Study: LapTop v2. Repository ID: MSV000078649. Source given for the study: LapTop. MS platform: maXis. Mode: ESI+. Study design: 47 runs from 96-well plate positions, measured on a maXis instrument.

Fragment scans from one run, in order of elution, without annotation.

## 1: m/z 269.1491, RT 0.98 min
msms <- data.frame(mz_array = c(267.1558, 249.1523, 267.1206, 107.0463, 194.0772, 239.8838, 119.0709, 112.9712, 156.9919, 157.0666),
  intensity_array = c(999, 397, 265, 236, 149, 137, 128, 125, 125, 125))

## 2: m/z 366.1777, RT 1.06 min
msms <- data.frame(mz_array = c(183.0967, 207.1012, 233.0732, 223.0917, 349.2092, 211.0057, 211.0634, 287.0988, 221.0770, 196.9517),
  intensity_array = c(999, 596, 430, 424, 403, 355, 339, 333, 317, 306))

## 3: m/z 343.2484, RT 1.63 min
msms <- data.frame(mz_array = c(183.0993, 105.0328, 163.0771, 184.1010, 181.0813, 164.0789, 223.0933, 229.0818, 271.0581),
  intensity_array = c(999, 131, 121, 104, 84, 82, 56, 52, 42))

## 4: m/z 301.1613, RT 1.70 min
msms <- data.frame(mz_array = c(183.0990, 184.1035, 137.0586, 284.1978, 122.0389, 187.0362, 59.0901, 123.0416, 222.0799, 136.8507),
  intensity_array = c(999, 292, 236, 130, 122, 122, 118, 116, 116, 114))

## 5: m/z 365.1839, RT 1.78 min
msms <- data.frame(mz_array = c(245.0577, 207.0600, 182.0606, 181.1602, 181.0999, 203.0380, 183.1046, 181.0585, 186.8787, 243.0989),
  intensity_array = c(999, 660, 613, 547, 518, 518, 500, 490, 481, 481))

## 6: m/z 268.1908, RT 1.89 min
msms <- data.frame(mz_array = c(249.1527, 227.0584, 148.0947, 174.0504, 119.0883, 132.0734, 167.0726, 190.9622, 177.1625, 221.9293),
  intensity_array = c(999, 645, 548, 459, 419, 419, 419, 419, 379, 379))

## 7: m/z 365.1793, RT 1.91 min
msms <- data.frame(mz_array = c(183.0965, 209.0775, 109.0326, 181.0662, 199.0424, 192.9596, 108.0630, 149.0618, 144.1120, 105.0334),
  intensity_array = c(999, 578, 570, 552, 500, 482, 465, 456, 447, 438))

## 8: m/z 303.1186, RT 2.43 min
msms <- data.frame(mz_array = c(137.0587, 122.0360, 152.0618, 94.0412, 181.0685, 123.0442, 213.0906, 153.0706, 105.0333, 182.0747),
  intensity_array = c(999, 545, 543, 210, 208, 189, 177, 158, 154, 144))

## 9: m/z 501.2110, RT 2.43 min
msms <- data.frame(mz_array = c(299.1479, 139.0356, 301.1498, 369.1047, 474.1212, 269.1226, 137.0593, 140.0469, 277.1091, 265.8259),
  intensity_array = c(999, 967, 744, 712, 638, 595, 574, 574, 553, 542))

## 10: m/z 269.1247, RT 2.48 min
msms <- data.frame(mz_array = c(267.1552, 267.1184, 250.1472, 267.0789, 206.1177, 187.1424, 168.9980, 140.0469, 153.0551, 94.0637),
  intensity_array = c(999, 393, 166, 160, 154, 137, 131, 127, 121, 112))

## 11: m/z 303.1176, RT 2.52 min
msms <- data.frame(mz_array = c(137.0600, 122.0359, 94.0429, 151.0548, 213.0930, 182.0670, 152.0628, 138.0631, 209.0629, 153.0691),
  intensity_array = c(999, 861, 171, 161, 147, 142, 139, 133, 133, 126))

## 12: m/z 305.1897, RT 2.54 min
msms <- data.frame(mz_array = c(137.0591, 122.0353, 181.0603, 94.0397, 152.0668, 153.0715, 123.0434, 138.0652, 199.0638, 197.0546),
  intensity_array = c(999, 532, 294, 277, 184, 174, 165, 142, 131, 125))

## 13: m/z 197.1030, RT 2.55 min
msms <- data.frame(mz_array = c(151.0403, 107.0544, 153.0464, 149.0603, 108.0236, 123.8658, 167.0724, 88.0194, 136.8438, 135.0816),
  intensity_array = c(999, 266, 237, 234, 168, 155, 149, 139, 125, 120))

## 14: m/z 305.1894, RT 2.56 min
msms <- data.frame(mz_array = c(137.0593, 122.0356, 153.0713, 94.0410, 152.0615, 181.0644, 138.0620, 169.0712, 139.0709, 123.0410),
  intensity_array = c(999, 796, 607, 529, 376, 309, 211, 205, 200, 166))

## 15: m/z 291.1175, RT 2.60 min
msms <- data.frame(mz_array = c(123.0439, 139.0393, 147.0434, 119.0487, 161.0602, 137.0651, 190.0537, 124.0480, 111.0456, 207.0604),
  intensity_array = c(999, 697, 497, 394, 279, 247, 197, 195, 187, 183))

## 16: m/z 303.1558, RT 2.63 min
msms <- data.frame(mz_array = c(137.0597, 122.0365, 181.0641, 94.0410, 152.0622, 153.0710, 138.0636, 141.0704, 169.0629, 123.0391),
  intensity_array = c(999, 490, 240, 194, 158, 105, 93, 89, 87, 79))

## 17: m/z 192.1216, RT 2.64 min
msms <- data.frame(mz_array = c(150.0938, 134.0606, 108.0836, 174.0888, 137.0253, 181.0741, 78.9613, 141.0536, 164.0764, 118.0704),
  intensity_array = c(999, 593, 471, 360, 355, 324, 319, 299, 294, 289))

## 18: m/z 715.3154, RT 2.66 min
msms <- data.frame(mz_array = c(369.1149, 367.1780, 185.0816, 370.1168, 397.1446, 370.1496, 371.1951, 371.1278, 327.1679, 80.9188),
  intensity_array = c(999, 173, 150, 133, 130, 126, 122, 120, 117, 102))

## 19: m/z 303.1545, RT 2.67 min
msms <- data.frame(mz_array = c(137.0595, 122.0362, 94.0419, 152.0612, 123.0422, 153.0703, 181.0649, 169.0661, 141.0694, 197.0579),
  intensity_array = c(999, 749, 169, 164, 163, 150, 108, 94, 89, 88))

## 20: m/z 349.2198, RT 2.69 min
msms <- data.frame(mz_array = c(125.0597, 154.0613, 153.0554, 185.0818, 110.0373, 139.0397, 179.0379, 170.0579, 126.0636, 147.0391),
  intensity_array = c(999, 933, 865, 609, 462, 434, 228, 223, 188, 175))

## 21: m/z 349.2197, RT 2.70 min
msms <- data.frame(mz_array = c(153.0550, 185.0810, 125.0591, 139.0394, 154.0654, 170.0575, 110.0377, 111.0419, 155.0326, 150.0468),
  intensity_array = c(999, 751, 670, 458, 373, 204, 200, 173, 167, 128))

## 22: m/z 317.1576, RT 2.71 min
msms <- data.frame(mz_array = c(182.0585, 194.0584, 209.0817, 179.0353, 152.0467, 167.0686, 181.0506, 178.0661, 147.0474, 163.0428),
  intensity_array = c(999, 718, 381, 367, 324, 314, 296, 271, 263, 261))

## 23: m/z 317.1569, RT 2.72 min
msms <- data.frame(mz_array = c(182.0578, 179.0352, 151.0379, 178.0621, 194.0584, 133.0269, 139.0398, 167.0712, 167.0327, 166.0623),
  intensity_array = c(999, 766, 752, 584, 559, 459, 457, 442, 419, 397))

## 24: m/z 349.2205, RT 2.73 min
msms <- data.frame(mz_array = c(153.0544, 154.0623, 185.0823, 125.0605, 139.0386, 186.0833, 170.0585, 127.0386, 111.0432, 110.0389),
  intensity_array = c(999, 955, 647, 500, 253, 248, 229, 170, 161, 157))

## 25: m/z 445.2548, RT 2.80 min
msms <- data.frame(mz_array = c(265.1422, 159.0813, 247.1307, 131.0882, 147.0815, 193.0852, 171.1158, 217.1252, 143.0857, 196.0842),
  intensity_array = c(999, 601, 490, 485, 469, 451, 366, 366, 359, 346))

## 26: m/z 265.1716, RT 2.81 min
msms <- data.frame(mz_array = c(115.0550, 103.0488, 128.0624, 141.0715, 161.0582, 130.0743, 161.1195, 171.0430, 105.0712, 139.8798),
  intensity_array = c(999, 397, 397, 362, 313, 255, 255, 255, 233, 233))

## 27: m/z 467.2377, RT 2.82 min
msms <- data.frame(mz_array = c(137.0614, 281.1320, 283.1527, 223.0911, 241.1509, 279.1252, 123.0401, 253.1072, 140.0457, 181.0529),
  intensity_array = c(999, 924, 896, 643, 595, 588, 568, 561, 533, 527))

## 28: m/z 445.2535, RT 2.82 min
msms <- data.frame(mz_array = c(265.1418, 159.1131, 193.0859, 158.0742, 247.1354, 147.0791, 183.1156, 199.1121, 159.0787, 196.0889),
  intensity_array = c(999, 589, 434, 398, 358, 355, 333, 331, 330, 317))

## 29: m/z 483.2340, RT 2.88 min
msms <- data.frame(mz_array = c(481.2996, 137.0689, 281.1551, 222.0870, 283.1757, 221.0766, 198.1069, 153.0853, 267.1162, 297.1896),
  intensity_array = c(999, 588, 458, 383, 355, 340, 320, 312, 308, 268))

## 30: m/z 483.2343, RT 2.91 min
msms <- data.frame(mz_array = c(481.2578, 283.1487, 236.0798, 122.0358, 281.1368, 233.1117, 298.1183, 137.0587, 229.0777, 237.0910),
  intensity_array = c(999, 817, 364, 360, 340, 316, 316, 307, 307, 303))

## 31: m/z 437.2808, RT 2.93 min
msms <- data.frame(mz_array = c(181.0482, 167.0664, 132.0550, 123.0454, 145.0755, 367.1553, 133.0524, 159.0785, 161.0921, 225.0804),
  intensity_array = c(999, 558, 467, 415, 409, 409, 383, 357, 357, 357))

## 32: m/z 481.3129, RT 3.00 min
msms <- data.frame(mz_array = c(137.0596, 297.1128, 285.1109, 265.0859, 122.0354, 253.0878, 165.0703, 267.1542, 222.0676, 225.0969),
  intensity_array = c(999, 587, 475, 407, 274, 270, 253, 246, 212, 199))

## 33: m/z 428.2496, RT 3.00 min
msms <- data.frame(mz_array = c(184.0741, 124.9989, 267.1530, 125.0973, 209.0689, 119.0486, 213.1224, 241.1143, 259.1061, 107.0504),
  intensity_array = c(999, 372, 358, 229, 175, 170, 152, 132, 132, 130))

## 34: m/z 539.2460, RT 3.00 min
msms <- data.frame(mz_array = c(181.0495, 219.0999, 175.0352, 267.1561, 283.1496, 295.1573, 297.1031, 295.1135, 151.0741, 179.0652),
  intensity_array = c(999, 889, 793, 754, 690, 670, 638, 632, 535, 529))

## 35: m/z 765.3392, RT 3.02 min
msms <- data.frame(mz_array = c(603.2040, 249.1155, 604.1960, 441.1532, 521.1979, 119.0869, 219.1007, 584.1769, 137.0615, 601.1994),
  intensity_array = c(999, 448, 391, 319, 309, 292, 275, 275, 265, 258))

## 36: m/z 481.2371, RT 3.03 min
msms <- data.frame(mz_array = c(137.0604, 265.0885, 151.0400, 297.1113, 239.0742, 267.1537, 285.1105, 194.0715, 253.0900, 281.1331),
  intensity_array = c(999, 371, 308, 302, 236, 220, 218, 212, 187, 176))

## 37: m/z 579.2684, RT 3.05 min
msms <- data.frame(mz_array = c(167.0693, 417.1551, 181.0496, 387.1450, 233.0807, 173.0587, 168.0750, 267.1570, 219.0628, 235.0958),
  intensity_array = c(999, 253, 250, 224, 214, 209, 166, 107, 96, 90))

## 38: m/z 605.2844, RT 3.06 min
msms <- data.frame(mz_array = c(365.1358, 319.1177, 337.1585, 309.1278, 335.1533, 325.1591, 353.1900, 221.0764, 249.1041, 267.1580),
  intensity_array = c(999, 780, 747, 699, 674, 658, 650, 642, 609, 577))

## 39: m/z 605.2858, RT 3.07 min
msms <- data.frame(mz_array = c(365.1320, 590.1921, 249.1085, 219.1098, 307.1443, 169.0523, 353.1941, 355.0448, 257.1302, 349.1604),
  intensity_array = c(999, 951, 755, 689, 559, 488, 488, 476, 464, 464))

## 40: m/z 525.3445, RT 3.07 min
msms <- data.frame(mz_array = c(181.0493, 219.1015, 281.1360, 189.0946, 153.0558, 174.0737, 151.0368, 279.1221, 201.0905, 145.1066),
  intensity_array = c(999, 951, 677, 565, 556, 452, 447, 447, 430, 408))

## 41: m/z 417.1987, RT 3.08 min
msms <- data.frame(mz_array = c(167.0694, 181.0471, 173.0597, 117.0682, 124.0498, 203.0771, 247.0977, 167.0925, 183.1004, 415.2255),
  intensity_array = c(999, 381, 239, 164, 162, 162, 148, 146, 129, 129))

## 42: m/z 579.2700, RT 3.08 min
msms <- data.frame(mz_array = c(167.0699, 417.1522, 173.0616, 181.0491, 387.1447, 418.1571, 168.0748, 576.2134, 267.1510, 205.0831),
  intensity_array = c(999, 390, 337, 297, 204, 141, 140, 124, 109, 100))

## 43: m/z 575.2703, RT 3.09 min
msms <- data.frame(mz_array = c(167.0699, 181.0482, 173.0609, 235.0572, 417.1555, 233.0817, 387.1387, 272.1071, 179.0744, 231.0563),
  intensity_array = c(999, 613, 437, 432, 421, 348, 335, 230, 221, 219))

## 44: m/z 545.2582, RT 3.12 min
msms <- data.frame(mz_array = c(267.1528, 181.0492, 182.0525, 255.1011, 283.1482, 291.1173, 225.1357, 249.1109, 114.9453, 251.1274),
  intensity_array = c(999, 624, 580, 573, 558, 558, 536, 536, 455, 448))

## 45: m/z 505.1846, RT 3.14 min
msms <- data.frame(mz_array = c(181.0503, 292.1323, 199.0591, 249.1130, 326.1006, 265.1451, 162.0284, 265.0973, 174.0634, 161.0616),
  intensity_array = c(999, 314, 302, 295, 287, 283, 260, 241, 237, 230))

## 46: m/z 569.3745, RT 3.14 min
msms <- data.frame(mz_array = c(307.1531, 249.1134, 205.0479, 181.0484, 323.1444, 267.1639, 167.0775, 281.1383, 319.1465, 325.2067),
  intensity_array = c(999, 958, 926, 910, 893, 690, 625, 577, 577, 577))

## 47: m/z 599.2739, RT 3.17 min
msms <- data.frame(mz_array = c(205.0464, 181.0491, 167.0728, 233.0785, 221.0752, 206.0890, 151.0414, 339.1791, 155.0782, 245.0793),
  intensity_array = c(999, 919, 374, 295, 270, 230, 226, 217, 206, 204))

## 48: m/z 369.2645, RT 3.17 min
msms <- data.frame(mz_array = c(218.1300, 148.0499, 236.1395, 149.0574, 367.2102, 367.1682, 136.0524, 351.2138, 175.0703, 162.0653),
  intensity_array = c(999, 818, 659, 507, 330, 259, 256, 179, 153, 128))

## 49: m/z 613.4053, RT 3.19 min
msms <- data.frame(mz_array = c(181.0489, 175.1115, 368.1750, 369.2192, 353.1934, 145.1016, 267.1576, 367.2036, 233.0806, 351.1830),
  intensity_array = c(999, 846, 740, 664, 640, 593, 576, 546, 517, 517))

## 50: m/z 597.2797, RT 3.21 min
msms <- data.frame(mz_array = c(181.0481, 167.0698, 351.1828, 233.0818, 267.1545, 417.1504, 219.0619, 353.1933, 387.1406, 173.0601),
  intensity_array = c(999, 504, 370, 369, 314, 294, 186, 180, 179, 170))

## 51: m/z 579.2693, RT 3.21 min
msms <- data.frame(mz_array = c(167.0703, 181.0494, 267.1570, 387.1425, 417.1504, 205.0847, 173.0598, 233.0792, 388.1480, 577.2164),
  intensity_array = c(999, 337, 256, 180, 148, 143, 133, 133, 115, 114))

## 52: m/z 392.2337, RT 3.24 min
msms <- data.frame(mz_array = c(260.1510, 177.0921, 167.0678, 172.0626, 160.0614, 261.1583, 123.0439, 193.0845, 182.0611, 162.0635),
  intensity_array = c(999, 450, 399, 357, 322, 298, 289, 271, 208, 194))

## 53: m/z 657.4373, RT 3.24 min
msms <- data.frame(mz_array = c(181.0492, 137.0598, 267.1565, 151.0379, 205.0407, 163.0743, 325.1935, 287.1422, 371.1209, 353.1550),
  intensity_array = c(999, 874, 839, 779, 589, 523, 512, 488, 482, 464))

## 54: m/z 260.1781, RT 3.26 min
msms <- data.frame(mz_array = c(160.0615, 172.0611, 188.0567, 119.0342, 173.0693, 145.0506, 186.0737, 161.0599, 133.0508, 189.0657),
  intensity_array = c(999, 443, 382, 206, 198, 191, 181, 175, 154, 100))

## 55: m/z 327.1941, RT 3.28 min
msms <- data.frame(mz_array = c(137.0579, 103.0529, 122.0363, 131.0470, 138.0612, 185.1166, 163.0760, 94.0394, 235.1302, 172.0567),
  intensity_array = c(999, 410, 410, 335, 266, 214, 207, 199, 195, 193))

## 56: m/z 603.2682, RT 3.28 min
msms <- data.frame(mz_array = c(441.1462, 185.0384, 267.1637, 197.0853, 440.1437, 137.0616, 149.0566, 151.0378, 147.1183, 167.0646),
  intensity_array = c(999, 711, 637, 573, 455, 451, 390, 378, 361, 353))

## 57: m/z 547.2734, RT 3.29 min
msms <- data.frame(mz_array = c(267.1548, 307.1487, 167.0363, 158.9936, 205.0824, 219.0965, 137.0557, 181.0785, 145.1017, 268.1620),
  intensity_array = c(999, 267, 191, 160, 156, 156, 149, 145, 136, 127))

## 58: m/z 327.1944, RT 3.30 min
msms <- data.frame(mz_array = c(137.0599, 163.0738, 94.0415, 122.0335, 263.1051, 119.0815, 219.0763, 138.0606, 115.0554, 325.1617),
  intensity_array = c(999, 420, 408, 368, 304, 281, 281, 263, 252, 252))

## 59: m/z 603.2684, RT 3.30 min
msms <- data.frame(mz_array = c(440.1424, 441.1501, 185.0468, 267.1580, 110.0668, 425.1243, 281.0819, 442.1584, 143.0870, 138.0635),
  intensity_array = c(999, 850, 567, 479, 469, 456, 390, 386, 376, 362))

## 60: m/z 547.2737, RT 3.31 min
msms <- data.frame(mz_array = c(285.1304, 286.1307, 307.1530, 267.1571, 181.0538, 249.1100, 219.0966, 545.2018, 265.1410, 161.0942),
  intensity_array = c(999, 212, 185, 162, 126, 121, 119, 118, 111, 107))
